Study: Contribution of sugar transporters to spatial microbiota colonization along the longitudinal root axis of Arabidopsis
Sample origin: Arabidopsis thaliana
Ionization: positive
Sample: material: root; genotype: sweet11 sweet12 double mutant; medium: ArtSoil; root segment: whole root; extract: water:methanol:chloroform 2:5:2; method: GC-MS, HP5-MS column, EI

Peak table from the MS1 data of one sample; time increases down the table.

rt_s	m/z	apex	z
1346	361.1	2.8e3	-
1358	361.1	2.6e3	-
1360	119.0	6.3e3	-
1361	134.0	4.3e3	-
1365	361.2	1.3e4	1
1365	169.0	5.2e3	-
1365	271.1	4.4e3	1
1365	264.0	6.1e3	-
1365	243.1	4.7e3	1
1366	130.0	4.3e3	-
1366	155.0	2.7e3	-
1371	232.1	4.3e3	-
1372	324.9	2.8e3	-
1372	341.0	1.3e4	1
1373	295.1	1.5e4	1
1373	283.0	7.9e3	1
1373	267.0	6.9e3	-
1373	415.0	4.6e3	-
1373	401.0	4.5e3	1
1373	343.0	4.1e3	1
1373	399.0	2.5e3	-
1373	282.0	1.4e4	-
1373	503.2	1.0e4	1
1373	431.1	9.4e3	1
1373	369.1	7.5e3	-
1373	265.0	3.9e3	-
1373	279.0	3.2e3	-
1373	370.1	3.1e3	-
1373	505.1	3.9e3	1
1383	487.2	3.6e3	-
1383	297.1	2.4e4	1
1388	482.4	2.7e3	1
1392	297.1	1.3e4	1
1392	232.1	7.5e3	1
1399	97.0	6.4e3	-
1399	158.1	2.7e3	-
1399	121.1	1.1e4	-
1399	107.1	9.1e3	-
1399	109.1	7.8e3	-
1399	130.1	6.2e3	-
